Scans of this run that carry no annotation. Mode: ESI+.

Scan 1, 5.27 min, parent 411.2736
M/Z	Abund
93.069	46
109.064	42
111.080	48
133.065	37
135.078	52
141.091	47
161.130	59
167.075	44
175.115	40
177.117	46
187.143	41
195.096	39
201.125	45
205.120	48
229.153	42
235.131	44
283.134	39
375.250	38
391.237	56
393.266	100
396.253	39
411.271	55

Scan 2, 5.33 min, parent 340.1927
M/Z	Abund
91.054	20
92.058	3
118.074	5
119.087	7
125.095	4
153.091	4
159.011	10
166.135	3
205.092	4
245.201	7
279.159	4
281.156	4
282.163	5
299.167	83
300.172	16
301.167	8
303.231	3
317.178	100
318.180	22
319.170	7
325.192	3
338.340	7

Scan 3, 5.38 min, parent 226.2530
M/Z	Abund
85.062	1
93.072	2
97.065	3
97.098	1
99.085	2
133.099	1
135.122	1
149.097	2
153.093	1
155.106	1
165.133	2
167.104	1
189.166	1
191.104	2
191.144	2
195.113	1
207.136	3
207.174	2
209.124	1
209.152	3
209.205	1
226.253	100

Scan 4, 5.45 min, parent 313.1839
M/Z	Abund
91.053	28
109.100	16
113.059	15
121.100	21
123.079	17
137.132	15
147.116	21
151.110	15
155.105	14
165.087	17
171.008	14
185.023	21
199.042	16
253.184	16
277.213	24
279.230	20
293.211	29
294.215	14
295.229	33
297.204	14
311.226	16
313.181	100

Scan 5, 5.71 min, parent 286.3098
M/Z	Abund
90.092	23
99.081	11
109.065	11
113.060	17
115.082	13
121.105	11
123.075	10
125.112	10
181.127	10
192.062	10
221.152	10
225.051	10
227.144	18
229.092	10
242.133	10
249.185	13
251.194	16
267.201	18
268.199	12
268.224	11
268.264	11
286.310	100

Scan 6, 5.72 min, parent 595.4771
M/Z	Abund
89.060	3
101.060	4
145.122	100
146.126	13
153.088	3
163.113	4
173.115	3
183.173	10
184.181	4
211.130	3
217.181	6
227.132	3
254.293	4
289.236	5
407.199	3
451.364	3
523.417	4
592.364	4
593.332	3
593.359	4
593.378	4
595.470	8

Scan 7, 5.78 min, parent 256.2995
M/Z	Abund
76.037	33
83.088	28
95.087	16
102.064	18
109.063	17
113.096	21
119.085	16
121.111	16
136.121	16
137.099	16
139.115	22
161.139	23
165.094	16
168.107	19
179.182	16
199.048	16
207.094	16
212.142	19
237.126	19
237.184	17
238.190	18
256.298	100

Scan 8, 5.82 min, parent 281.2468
M/Z	Abund
93.072	38
95.084	38
97.102	43
99.044	38
109.099	85
115.112	37
121.101	48
135.119	49
137.095	67
147.119	38
152.159	40
155.106	41
167.144	55
168.081	39
171.147	40
220.215	70
221.226	40
223.177	44
237.194	60
244.226	39
263.243	75
281.244	100

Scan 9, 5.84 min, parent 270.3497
M/Z	Abund
91.068	40
95.100	48
97.111	32
99.094	61
113.112	31
115.126	33
119.102	41
121.116	35
125.151	63
140.179	35
141.110	31
150.157	32
161.150	51
211.198	33
217.223	100
227.172	35
233.217	33
235.235	92
239.133	32
253.251	98
254.144	32
254.245	46

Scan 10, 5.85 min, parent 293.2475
M/Z	Abund
99.094	21
109.079	32
110.082	20
111.103	18
117.082	17
125.115	17
132.061	22
139.126	18
145.120	29
151.131	22
157.121	20
163.136	18
167.127	18
171.124	41
179.130	18
207.201	19
241.228	17
274.217	17
275.243	23
277.251	33
291.299	18
293.245	100

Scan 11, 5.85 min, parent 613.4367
M/Z	Abund
119.063	32
155.126	49
163.133	44
189.137	37
195.138	41
209.147	82
227.158	62
233.178	34
245.172	58
301.218	36
369.275	69
387.288	100
453.302	64
456.348	32
542.233	33
580.425	41
595.425	74
595.464	38
596.428	69
597.481	52
611.387	36
613.429	62

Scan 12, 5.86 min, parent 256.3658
M/Z	Abund
76.059	68
83.104	70
97.090	58
97.125	47
99.071	61
99.111	50
105.095	49
109.126	100
124.122	85
125.163	71
127.117	78
137.172	36
139.147	49
149.169	46
163.114	46
169.162	62
191.229	52
197.166	48
209.161	47
209.242	65
221.247	41
237.175	34

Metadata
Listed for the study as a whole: Homo sapiens, environmental samples
MS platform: maXis
Preparation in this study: Swab samples extracted and analysed by LC-MS/MS on a maXis QTOF instrument; samples run in 96-well plates.
Run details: material: house floor surface
Study: Amazon skin and environmental samples
